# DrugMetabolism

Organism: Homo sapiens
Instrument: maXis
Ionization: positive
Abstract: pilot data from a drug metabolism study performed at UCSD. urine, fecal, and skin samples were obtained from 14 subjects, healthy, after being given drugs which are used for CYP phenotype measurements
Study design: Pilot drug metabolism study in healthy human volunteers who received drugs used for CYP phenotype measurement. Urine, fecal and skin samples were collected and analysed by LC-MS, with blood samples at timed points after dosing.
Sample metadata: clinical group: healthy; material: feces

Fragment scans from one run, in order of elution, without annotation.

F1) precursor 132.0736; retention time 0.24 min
86.0578;0.05
86.0943;0.02
87.0251;0.02
90.0512;0.13
97.0261;0.02
112.0062;0.01
113.9587;0.02
115.0211;0.02
130.0851;0.02
132.0737;1.00

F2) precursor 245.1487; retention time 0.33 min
86.0919;0.05
113.0314;0.15
116.0655;0.04
158.0758;0.07
173.0204;0.04
209.0977;0.06
227.0699;0.05
227.1021;0.21
228.0976;0.04
245.1490;1.00

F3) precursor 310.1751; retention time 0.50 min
83.0169;0.05
116.0660;0.04
177.0614;0.05
195.1106;0.12
196.1147;0.05
204.0605;0.06
213.1226;0.51
229.0080;0.09
269.9516;0.05
310.1752;1.00

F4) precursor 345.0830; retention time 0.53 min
105.0297;0.10
153.0162;1.00
154.0143;0.18
163.0692;0.38
164.0755;0.11
171.1445;0.10
189.0059;0.08
248.1342;0.08
278.0960;0.11
307.0642;0.08

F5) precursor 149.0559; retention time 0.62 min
103.0506;0.07
105.0295;0.22
116.9725;0.08
124.9990;0.05
130.0116;0.06
134.0384;0.13
149.0587;1.00

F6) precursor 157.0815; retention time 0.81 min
97.9471;0.09
106.9882;0.12
122.0568;0.04
124.9976;0.06
128.9486;0.07
134.0709;0.11
139.0727;0.05
140.9461;0.05
150.9629;0.06
157.0825;1.00

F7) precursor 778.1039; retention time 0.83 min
157.0401;0.09
157.0804;1.00
158.0834;0.09
331.8522;0.13
499.0362;0.09
544.9393;0.09
552.0173;0.10
615.8856;0.12
696.4856;0.09
746.3639;0.13

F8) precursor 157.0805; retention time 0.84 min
83.0447;0.07
88.9497;0.07
107.0229;0.08
113.0558;0.06
124.9986;0.12
133.0488;0.08
133.9769;0.29
134.0885;0.12
153.9467;0.06
157.0827;1.00

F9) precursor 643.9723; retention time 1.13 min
334.0901;0.47
359.0999;0.71
371.0871;0.47
413.0435;0.53
470.0689;0.49
493.1006;0.51
518.4617;0.45
574.0711;0.47
588.8975;0.59
641.0022;1.00

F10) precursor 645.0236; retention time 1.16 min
337.0975;1.00
372.0852;0.51
387.0240;0.49
459.6567;0.89
459.9094;0.49
518.8671;0.63
526.9333;0.51
573.8727;0.54
622.0223;0.54
627.8798;0.57

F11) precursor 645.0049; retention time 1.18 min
213.1123;0.70
307.8842;0.51
397.9802;0.51
424.7342;1.00
440.9669;0.78
453.9842;0.68
475.4578;0.70
535.7039;0.54
541.4673;0.73
607.0178;0.54

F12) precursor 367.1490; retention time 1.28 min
187.0560;0.07
218.0705;0.07
229.0952;0.07
243.1017;0.13
261.0284;0.09
266.9375;0.07
336.9240;0.09
345.3424;0.09
349.1462;0.08
365.1357;1.00

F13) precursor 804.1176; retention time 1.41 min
141.0877;0.07
183.0974;1.00
184.0971;0.27
418.9231;0.07
554.2728;0.07
602.0310;0.08
622.0551;0.08
633.3986;0.07
644.0143;0.36
675.8892;0.08

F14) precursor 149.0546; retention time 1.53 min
105.0275;0.13
107.9473;0.03
130.9515;0.03
132.0015;0.07
139.0554;0.05
149.0571;1.00

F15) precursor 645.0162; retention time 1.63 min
315.1345;0.23
332.1606;0.20
337.0952;0.19
447.4748;0.19
513.3956;0.18
519.4106;0.19
539.5270;0.20
574.0107;0.19
602.0150;0.25
645.0123;1.00

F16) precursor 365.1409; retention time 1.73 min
160.9226;0.05
196.9410;0.05
258.0449;0.06
285.0586;0.06
287.9749;0.07
303.1203;0.08
319.2020;0.06
337.2241;0.05
341.0422;0.06
365.1361;1.00

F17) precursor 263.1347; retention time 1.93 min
136.9235;0.29
197.9128;0.20
234.9533;0.22
245.8907;0.26
247.0126;0.19
261.1274;1.00
263.1328;0.20

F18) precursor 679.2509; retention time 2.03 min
191.0281;0.09
298.1298;0.11
337.1054;0.50
338.1068;0.13
345.8557;0.09
365.1380;1.00
366.1395;0.09
451.4792;0.09
560.1836;0.10
622.0231;0.11

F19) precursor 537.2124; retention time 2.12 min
200.9047;0.08
303.0863;0.30
337.1056;1.00
338.1029;0.15
359.0078;0.10
381.1334;0.10
383.1978;0.11
397.1293;0.08
435.1267;0.11
455.0128;0.10

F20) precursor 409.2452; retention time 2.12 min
195.1085;0.13
215.1382;0.09
216.1436;0.16
239.0872;0.07
312.1915;0.17
313.1986;0.16
319.0852;0.09
334.0888;0.07
400.8253;0.08
409.2462;1.00

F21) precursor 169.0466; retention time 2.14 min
109.0244;0.15
126.0247;0.07
128.9855;0.06
141.0525;0.35
148.0294;0.12
151.0423;0.06
151.1073;0.07
156.0196;0.06
163.0215;0.07
169.0484;1.00

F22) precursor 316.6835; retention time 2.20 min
86.0897;0.05
105.0297;0.13
130.0640;0.04
149.0577;1.00
150.0637;0.11
151.0519;0.05
199.1853;0.05
307.6779;0.06

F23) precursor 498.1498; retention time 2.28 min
185.0796;0.65
186.0771;0.14
197.0800;0.17
299.1156;0.13
317.0837;0.14
351.0999;0.14
470.5522;0.12
495.1476;1.00
496.1584;0.27
498.1484;0.56

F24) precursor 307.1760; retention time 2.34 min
114.0986;0.12
144.0817;0.07
177.0527;0.30
178.0432;0.07
219.0262;0.08
245.1218;0.07
247.0108;0.07
247.0836;0.11
282.7586;0.09
307.1775;1.00

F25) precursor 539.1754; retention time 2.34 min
170.9994;0.04
205.0979;0.06
256.0956;0.04
283.0129;0.06
309.1147;0.04
359.0518;0.06
362.1279;0.05
452.6538;0.04
536.1740;0.06
539.1732;1.00

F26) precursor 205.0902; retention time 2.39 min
129.1060;0.07
143.0920;0.05
153.0653;0.05
159.0979;0.05
181.1063;0.06
183.0766;0.08
190.0399;0.08
197.0053;0.06
203.0748;0.05
205.0902;1.00

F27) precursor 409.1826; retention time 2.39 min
136.0739;0.08
206.0824;0.09
242.0852;0.08
271.0134;0.12
321.0311;0.12
325.0945;0.10
349.1816;0.11
353.1468;0.11
407.1884;0.54
409.1815;1.00

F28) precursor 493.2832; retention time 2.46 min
214.1920;0.05
229.1994;0.06
257.0545;0.05
265.0876;0.08
283.0270;0.13
337.1052;0.07
368.7719;0.05
464.2572;0.13
473.9409;0.06
493.2820;1.00

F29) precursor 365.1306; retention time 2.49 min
190.0472;0.08
225.0818;0.08
227.0813;0.07
250.8918;0.07
276.9504;0.08
312.8901;0.09
318.9295;0.10
342.1309;0.08
362.0888;0.07
363.2010;1.00

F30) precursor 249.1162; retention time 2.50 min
107.0767;0.04
139.0500;0.05
161.0616;0.09
172.9864;0.06
175.0903;0.04
212.0743;0.05
213.0959;0.05
213.1198;0.04
227.1003;0.05
249.1172;1.00

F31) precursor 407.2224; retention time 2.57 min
137.0592;0.15
157.0383;0.10
187.0831;0.08
188.0627;0.08
223.1347;0.11
248.0600;0.10
332.0515;0.08
373.1566;0.08
390.0986;0.09
407.2235;1.00

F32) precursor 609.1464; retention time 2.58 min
271.0565;0.31
313.3459;0.11
337.1021;0.19
351.1454;0.11
363.0990;0.11
365.1505;0.13
430.1377;0.12
448.9712;0.12
607.2349;1.00
609.1487;0.15

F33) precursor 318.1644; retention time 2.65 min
149.0547;0.06
150.0621;0.06
161.9878;0.05
195.1061;0.06
257.1506;0.05
265.1437;0.05
270.2029;0.08
273.1335;0.05
306.0639;0.05
318.1637;1.00

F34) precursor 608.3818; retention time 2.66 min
191.0883;0.60
267.1795;0.54
297.1592;0.62
337.1061;0.81
353.1856;0.54
365.1415;0.62
376.0561;0.65
547.2078;0.57
564.1763;0.59
608.3907;1.00

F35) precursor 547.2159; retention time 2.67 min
86.0910;0.10
229.1566;0.09
302.0564;0.09
303.1142;0.08
337.0961;0.41
429.4436;0.16
492.8855;0.17
508.9981;0.12
526.7968;0.14
547.2155;1.00

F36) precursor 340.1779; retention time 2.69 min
163.0784;0.22
235.1240;0.07
237.0230;0.07
267.0579;0.07
291.0760;0.14
297.1190;0.07
337.6776;0.09
338.1084;0.81
338.1549;0.10
340.1749;1.00

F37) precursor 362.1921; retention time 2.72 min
105.0303;0.04
144.0779;0.03
174.1145;0.03
239.1396;0.03
279.0886;0.03
331.0116;0.03
342.9290;0.03
343.2438;0.02
360.1547;0.03
362.1907;1.00

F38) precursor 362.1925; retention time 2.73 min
86.0903;0.12
126.1283;0.11
164.9817;0.10
188.0999;0.10
215.0463;0.11
260.9860;0.11
296.9167;0.11
328.1634;0.15
349.2700;0.11
362.1957;1.00

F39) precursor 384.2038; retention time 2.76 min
136.0771;0.03
203.0411;0.03
268.0014;0.03
310.0697;0.04
339.0184;0.03
354.1281;0.03
379.2183;0.04
382.1970;0.04
382.2333;0.05
384.2050;1.00

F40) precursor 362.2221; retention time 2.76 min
89.0551;0.45
124.0868;0.39
133.0831;1.00
155.1014;0.40
163.0664;0.57
164.0887;0.37
179.1093;0.36
295.0624;0.43
352.0459;0.45
359.1974;0.38

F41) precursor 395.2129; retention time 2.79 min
89.0551;0.87
133.0841;0.37
144.0731;1.00
166.0883;0.94
177.1090;0.57
211.0883;0.55
227.0637;0.33
263.0803;0.44
283.1739;0.70
393.1881;0.51

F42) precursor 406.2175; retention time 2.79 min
89.0602;0.04
149.0533;0.03
167.0908;0.04
175.0760;0.04
227.0585;0.03
327.1004;0.04
369.0380;0.04
395.2237;0.04
403.7266;0.07
406.2176;1.00

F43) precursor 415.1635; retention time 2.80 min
209.0485;0.19
210.1173;0.13
227.0564;0.34
245.0647;0.56
245.0929;0.09
263.0774;0.64
265.0882;0.09
412.4273;0.12
413.1943;0.15
415.1632;1.00

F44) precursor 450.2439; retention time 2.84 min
129.0270;0.03
207.0276;0.03
253.9378;0.03
388.0810;0.03
435.2155;0.03
438.8729;0.03
447.2382;0.07
447.7419;0.04
448.2287;0.09
450.2439;1.00

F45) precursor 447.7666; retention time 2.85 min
89.0551;0.70
200.0880;0.57
223.1344;0.50
258.0588;0.52
268.0480;0.52
359.1519;0.53
379.9945;0.55
392.9652;0.47
439.7516;1.00
445.2376;0.57

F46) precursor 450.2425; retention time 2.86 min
89.0554;0.20
111.0650;0.13
133.0860;0.43
177.1078;0.39
178.1103;0.11
221.1393;0.32
267.0894;0.12
293.0266;0.12
407.0579;0.16
450.2405;1.00

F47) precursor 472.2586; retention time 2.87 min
183.0976;0.03
366.1721;0.04
456.7075;0.03
461.2634;0.04
469.2542;0.11
469.7402;0.05
469.7809;0.04
470.2701;0.05
470.3156;0.05
472.2577;1.00

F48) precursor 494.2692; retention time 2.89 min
166.0886;0.04
188.1018;0.04
210.1166;0.04
254.1405;0.06
323.0074;0.03
375.0737;0.03
491.2521;0.11
491.7682;0.03
492.2690;0.04
494.2693;1.00

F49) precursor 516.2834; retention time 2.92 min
182.9694;0.05
205.0789;0.07
307.1133;0.05
309.1758;0.07
365.0168;0.06
414.1685;0.05
464.1553;0.06
500.1262;0.04
514.2705;0.08
516.2846;1.00

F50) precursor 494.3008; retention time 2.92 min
89.0552;0.14
179.0015;0.11
267.0544;0.36
285.0229;0.20
285.0640;0.40
301.0937;0.17
303.0324;1.00
304.0322;0.11
305.0289;0.19
459.1300;0.45

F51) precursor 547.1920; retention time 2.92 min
233.0777;0.10
337.1037;1.00
338.1046;0.15

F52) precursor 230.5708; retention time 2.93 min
105.0294;1.00
106.0325;0.07
149.0571;0.29
160.9892;0.12
163.0259;0.17
179.0005;0.23
197.0116;0.29
207.0534;0.23
215.0211;0.13
225.0632;0.13

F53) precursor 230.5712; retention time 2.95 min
105.0295;1.00
106.0328;0.31
149.0573;0.15
160.9873;0.17
163.0235;0.17
178.9976;0.37
197.0106;0.42
207.0560;0.28
215.0212;0.15
225.0645;0.25

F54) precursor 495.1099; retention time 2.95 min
178.9989;0.13
267.0546;0.44
285.0191;0.30
285.0643;0.22
301.0931;0.14
303.0303;1.00
304.0342;0.16
305.0263;0.35
459.1324;0.38
475.1688;0.14

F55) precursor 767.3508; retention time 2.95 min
343.1633;0.21
344.1710;0.09
519.1942;0.59
520.2047;0.19
591.3217;0.12
592.3174;0.06
642.2869;0.06
643.2712;0.06
765.3344;0.19
767.3536;1.00

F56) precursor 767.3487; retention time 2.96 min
343.1633;0.20
344.1675;0.04
519.1979;0.29
520.2021;0.07
591.3145;0.12
592.3021;0.04
642.2639;0.05
643.2838;0.05
765.3325;0.19
767.3484;1.00

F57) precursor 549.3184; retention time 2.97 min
133.0857;0.04
233.0773;0.22
234.0829;0.05
337.1032;1.00
338.1052;0.18

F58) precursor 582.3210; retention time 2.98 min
89.0508;0.07
133.0826;0.12
210.1146;0.07
337.1034;0.12
420.2076;0.08
439.5228;0.07
515.4833;0.10
575.2323;0.08
579.3094;0.10
582.3222;1.00

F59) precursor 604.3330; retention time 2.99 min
144.0741;0.08
181.0481;0.08
321.0989;0.05
345.0921;0.07
385.1882;0.07
409.0479;0.05
460.2446;0.05
522.1467;0.06
602.3556;0.05
604.3362;1.00

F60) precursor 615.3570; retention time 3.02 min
133.0733;0.71
166.0831;1.00
199.1423;0.55
230.1075;0.79
305.1360;0.57
374.1199;0.71
435.0219;0.59
444.4469;0.67
445.0010;0.55
612.8212;0.71

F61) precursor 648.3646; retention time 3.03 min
155.0954;0.09
186.1241;0.05
199.1260;0.09
264.1501;0.05
303.1612;0.06
337.1059;1.00
337.1573;0.06
338.1057;0.11
645.2758;0.07
648.3645;0.26

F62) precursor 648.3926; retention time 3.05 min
158.9032;0.06
177.1125;0.07
332.2354;0.06
337.1044;1.00
338.1105;0.20
357.9928;0.06
446.2177;0.06
485.5457;0.06
602.0048;0.06
645.0001;0.06

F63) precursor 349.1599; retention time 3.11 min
211.1187;0.10
226.0764;0.11
253.1316;0.11
284.1230;0.11
303.0816;0.11
309.0473;0.12
339.0948;0.10
346.0578;0.09
347.1810;0.16
349.1625;1.00

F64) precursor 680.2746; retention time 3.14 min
208.1355;0.13
278.1168;0.22
322.1078;0.24
331.2038;1.00
332.1993;0.25
337.1003;0.40
365.1394;0.75
447.1816;0.14
511.2019;0.13
672.6036;0.13

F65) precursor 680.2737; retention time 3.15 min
208.1196;0.13
278.1179;0.25
322.1108;0.33
331.2047;1.00
332.2037;0.31
337.1028;0.60
365.1337;0.91
366.1468;0.25
512.1849;0.13
677.3888;0.21

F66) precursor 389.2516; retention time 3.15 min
160.9958;0.11
165.0855;0.14
233.1297;0.10
271.0349;0.11
333.1662;0.13
345.1608;0.10
364.0839;0.14
364.1096;0.11
366.0178;0.16
389.2508;1.00

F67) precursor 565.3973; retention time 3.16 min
177.1169;0.10
288.0355;0.08
337.0973;0.09
337.1262;0.09
418.9151;0.08
444.2507;0.07
470.2867;0.11
487.5528;0.08
563.3347;0.11
565.3932;1.00

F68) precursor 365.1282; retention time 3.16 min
129.0651;0.69
182.9501;0.67
243.0964;0.79
249.1390;0.82
313.0397;0.67
319.9134;0.67
322.0024;0.97
332.1974;0.62
363.1834;1.00
363.2458;0.62

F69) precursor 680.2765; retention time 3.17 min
278.1113;0.09
278.1297;0.13
322.1084;0.15
331.2004;0.20
337.1066;0.32
365.1352;1.00
555.9833;0.10
576.1083;0.11
590.5361;0.11
680.2714;0.11

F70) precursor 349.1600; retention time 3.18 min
166.0923;0.63
167.9136;0.75
199.0252;0.65
217.0823;0.65
217.9504;0.72
271.1259;0.65
304.0720;0.72
317.0255;0.78
325.9467;0.63
347.1833;1.00

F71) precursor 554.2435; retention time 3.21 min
222.1804;0.08
227.1720;0.08
381.7739;0.09
515.6753;0.09
536.2260;0.11
538.2850;0.08
551.2877;0.09
551.3173;0.09
552.2891;0.12
554.2468;1.00

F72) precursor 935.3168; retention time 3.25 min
297.1246;0.17
435.9811;0.08
547.3257;0.07
583.2594;0.55
584.2637;0.25
759.2941;0.31
760.2853;0.15
881.0165;0.09
932.8414;0.08
935.3181;1.00

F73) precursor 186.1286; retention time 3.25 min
75.0213;0.19
103.0536;0.09
127.0907;0.19
143.9544;0.07
145.1019;0.27
161.0949;0.07
163.1135;1.00
171.0665;0.08
181.1225;0.26
186.1291;0.35

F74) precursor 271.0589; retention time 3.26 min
111.1105;0.06
117.0492;0.08
168.1019;0.06
195.0500;0.06
226.2173;0.09
229.0488;0.07
236.1225;0.06
252.0609;0.06
263.0807;0.10
271.0593;1.00

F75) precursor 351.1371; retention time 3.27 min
116.9225;0.21
124.0728;0.21
262.1620;0.29
279.1014;0.30
315.9774;0.32
330.3676;0.27
332.1522;0.25
349.1662;0.25
349.1959;0.27
351.1416;1.00

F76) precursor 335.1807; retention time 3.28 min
149.0568;1.00
177.0375;0.65
217.0180;0.59
221.0282;0.63
237.0165;0.53
243.1267;0.63
277.0359;0.49
286.0699;0.59
312.9081;0.51
333.1090;0.76

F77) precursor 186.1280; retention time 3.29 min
79.0188;0.07
99.1071;0.07
102.9660;0.06
107.0536;0.08
107.0815;0.07
127.0902;0.24
145.1010;0.21
163.1132;1.00
164.1093;0.11
181.1266;0.11

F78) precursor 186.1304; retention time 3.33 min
103.0521;0.12
105.0328;0.07
127.0898;0.24
145.0994;0.15
162.0154;0.09
163.1120;1.00
164.1167;0.11
181.1269;0.48
181.9453;0.13
182.1302;0.08

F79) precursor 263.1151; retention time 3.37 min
261.1093;1.00
263.1165;0.26

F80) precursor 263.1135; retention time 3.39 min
261.1092;1.00
263.1130;0.42

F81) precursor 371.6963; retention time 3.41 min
163.0784;0.12
253.0223;0.08
295.0818;0.08
316.1673;0.08
344.6789;1.00
345.1790;0.33
345.6759;0.12
353.6835;0.20
362.6906;0.19
368.2966;0.09

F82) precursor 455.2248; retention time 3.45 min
105.0409;0.09
218.0758;0.08
245.1372;0.08
261.1094;0.11
275.1242;0.08
299.1044;0.08
318.1261;0.08
377.9181;0.08
403.2386;0.09
455.2297;1.00

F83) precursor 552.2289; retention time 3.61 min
393.0403;0.12
395.2317;0.13
413.2417;0.23
431.2506;0.21
493.1924;0.22
511.1898;0.26
512.2037;0.15
529.2128;1.00
530.2260;0.16
550.3107;0.12

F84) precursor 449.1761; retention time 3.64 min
127.1116;0.11
149.0554;0.33
193.0877;0.11
237.0778;0.12
277.2188;0.11
395.3006;0.12
447.2240;0.11
447.2745;0.11
447.3319;0.12
449.1760;1.00

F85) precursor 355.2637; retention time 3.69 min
131.0836;0.04
159.1180;0.05
211.1440;0.03
213.1658;0.05
227.1417;0.05
245.1530;0.04
247.1678;0.04
261.1814;0.04
353.0985;0.26
355.2628;1.00

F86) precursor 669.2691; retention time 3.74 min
335.1759;0.10
337.1062;1.00
338.1095;0.19
353.0994;0.91
355.1042;0.12
549.2296;0.13
609.2584;0.24
610.2524;0.11
626.6685;0.10
669.2702;0.78

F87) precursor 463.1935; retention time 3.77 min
137.0631;0.05
176.1255;0.06
301.1305;0.05
302.8676;0.05
323.1578;0.06
326.1317;0.05
341.2306;0.06
347.1105;0.05
461.2602;0.09
463.1947;1.00

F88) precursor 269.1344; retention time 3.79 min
105.0291;0.04
133.9765;0.05
172.0465;0.06
208.8949;0.06
209.1521;0.05
215.1497;0.07
233.1742;0.05
236.9908;0.06
258.1421;0.06
269.1362;1.00

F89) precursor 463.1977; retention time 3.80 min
109.0948;0.11
115.0336;0.08
191.1042;0.17
280.2488;0.09
287.2014;0.14
347.1109;0.15
358.3598;0.09
385.0764;0.08
390.9712;0.08
463.1989;1.00

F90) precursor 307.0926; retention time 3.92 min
137.0563;0.71
170.1532;0.10
182.1565;0.10
227.0600;0.08
245.0723;0.06
263.0947;0.05
293.1659;0.05
297.1525;0.05
305.1605;0.09
307.0956;1.00

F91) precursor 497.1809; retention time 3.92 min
142.9384;0.11
165.0925;0.07
233.0801;0.16
261.0958;0.07
286.9345;0.07
335.1815;0.09
415.2525;0.08
416.0453;0.08
479.3622;0.07
497.1825;1.00

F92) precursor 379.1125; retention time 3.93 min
89.0552;0.09
97.0226;0.09
218.0825;0.09
269.1381;0.07
288.7169;0.10
333.1878;0.07
338.1013;0.07
373.9671;0.08
377.1937;0.11
379.1143;1.00

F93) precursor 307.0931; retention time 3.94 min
125.0917;0.07
137.0577;0.48
138.0578;0.10
151.0725;0.07
209.0135;0.09
217.0770;0.09
256.0000;0.09
266.1579;0.08
305.1713;0.15
307.0948;1.00

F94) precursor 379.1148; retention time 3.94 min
177.0999;0.06
185.1715;0.07
243.1064;0.07
297.0844;0.05
299.2364;0.06
306.1539;0.07
319.2050;0.04
337.2525;0.04
373.1564;0.07
379.1154;1.00

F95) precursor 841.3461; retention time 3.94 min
253.0512;0.08
390.2422;0.08
481.9268;0.08
721.2971;0.12
752.2433;0.08
781.3218;0.30
782.3089;0.09
837.4379;0.07
839.5043;0.08
841.3423;1.00

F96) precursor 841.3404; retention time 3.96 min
221.1399;0.09
303.2011;0.07
525.2615;0.12
552.6595;0.08
659.2637;0.08
765.3085;0.12
781.2728;0.09
781.3365;0.13
782.3323;0.09
841.3419;1.00

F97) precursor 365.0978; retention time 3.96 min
95.0803;0.26
133.9655;0.20
141.0895;0.24
167.1182;0.20
169.1162;0.22
259.8675;0.21
311.9825;0.25
349.1077;0.21
350.2771;0.24
365.0981;1.00

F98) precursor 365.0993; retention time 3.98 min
153.0590;0.05
196.9662;0.04
211.0906;0.06
223.9462;0.04
235.1050;0.04
291.9490;0.05
333.0321;0.05
340.9797;0.05
363.3242;0.05
365.1003;1.00

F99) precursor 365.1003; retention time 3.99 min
124.0812;0.04
125.0909;0.04
175.0651;0.05
180.9920;0.06
203.0933;0.06
241.1410;0.04
332.2155;0.04
345.0271;0.04
363.1800;0.04
365.1015;1.00

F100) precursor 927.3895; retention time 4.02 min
167.0807;0.05
181.1142;0.05
195.1237;0.06
515.0936;0.06
732.7642;0.06
798.2549;0.08
808.3405;0.10
867.3598;0.24
869.3787;0.06
927.3802;1.00

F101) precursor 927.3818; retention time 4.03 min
191.0924;0.05
244.0361;0.05
279.1558;0.04
460.1549;0.04
467.0751;0.05
633.1677;0.04
639.0511;0.04
867.3639;0.20
917.1547;0.04
927.3859;1.00

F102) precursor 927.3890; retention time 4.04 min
232.0452;0.07
567.2610;0.07
622.0243;0.07
627.2751;0.10
802.8116;0.08
803.4229;0.07
867.3552;0.20
868.3613;0.09
925.4505;0.07
927.3825;1.00

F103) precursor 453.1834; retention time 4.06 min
155.9893;0.18
191.0834;0.10
296.2314;0.10
333.0158;0.07
358.2850;0.11
363.6907;0.09
389.2145;0.11
389.4613;0.09
401.2347;0.08
453.1862;1.00

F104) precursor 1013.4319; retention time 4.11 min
411.2124;0.48
503.2675;0.36
595.1133;0.38
619.4037;0.79
773.3224;0.50
893.3716;0.32
894.3993;0.44
953.4023;1.00
954.4110;0.63
995.2526;0.41

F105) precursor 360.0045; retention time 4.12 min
162.1315;0.13
195.1214;0.10
216.1812;0.10
221.1514;0.09
261.1868;0.11
276.2093;0.17
322.2591;0.13
340.2755;0.12
357.2645;0.18
358.2829;1.00

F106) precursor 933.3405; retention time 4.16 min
451.0380;0.04
469.0464;0.06
619.2252;1.00
620.2281;0.34
621.2260;0.12
637.2328;0.05

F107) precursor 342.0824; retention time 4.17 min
105.0294;0.81
106.0323;0.07
149.0573;1.00
212.9841;0.08
238.9991;0.10
265.0166;0.23
283.0251;0.66
284.0276;0.13
340.1110;0.07
342.0812;0.14

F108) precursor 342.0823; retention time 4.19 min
105.0300;0.71
149.0573;1.00
182.9697;0.08
238.9995;0.16
265.0160;0.16
281.0311;0.08
283.0253;0.80
285.0263;0.10
340.1133;0.15
342.0842;0.14

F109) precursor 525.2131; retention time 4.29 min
80.0156;0.11
113.0570;0.09
167.0047;0.09
235.1193;0.11
277.2179;0.10
337.2753;0.13
409.1331;0.21
522.3184;0.10
523.3758;0.09
525.2133;1.00

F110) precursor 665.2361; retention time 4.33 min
308.1715;0.06
337.1089;0.41
338.1123;0.12
351.1201;1.00
352.1234;0.15
352.4247;0.05
371.2198;0.05

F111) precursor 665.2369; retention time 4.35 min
337.1039;0.71
338.1037;0.09
351.1194;1.00
352.1257;0.30
663.4371;0.05

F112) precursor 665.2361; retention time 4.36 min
303.0409;0.05
337.1046;0.59
338.1134;0.17
339.1075;0.07
351.1181;1.00
352.1249;0.33
383.8670;0.05
520.4639;0.05
528.5524;0.05
601.1699;0.05

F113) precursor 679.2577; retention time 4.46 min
337.1042;1.00
338.1087;0.22
365.1367;0.52
366.1381;0.13

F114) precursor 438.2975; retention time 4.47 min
105.0321;0.04
117.9597;0.04
155.0107;0.06
266.2862;0.42
267.2816;0.09
281.2298;0.04
284.2897;0.12
364.2711;0.04
420.2867;0.25
438.3018;1.00

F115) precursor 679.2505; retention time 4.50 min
337.1035;1.00
338.1105;0.25
365.1390;0.76
366.1376;0.21

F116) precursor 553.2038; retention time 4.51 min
102.0722;0.03
149.0569;0.13
193.0826;0.04
213.7892;0.03
333.0934;0.04
334.0967;0.04
551.3225;0.13
551.5717;0.09
551.6556;0.08
553.2032;1.00

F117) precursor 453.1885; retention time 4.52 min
100.0718;0.09
217.1125;0.09
241.0005;0.10
243.1338;0.09
255.0019;0.09
255.1588;0.09
315.1906;0.10
397.3143;0.10
402.2129;0.09
453.1909;1.00

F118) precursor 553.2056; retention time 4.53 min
89.0566;0.04
106.0487;0.03
333.0921;0.06
388.3022;0.07
550.3251;0.03
550.6322;0.03
551.3187;0.45
551.5710;0.07
551.6562;0.14
553.2052;1.00
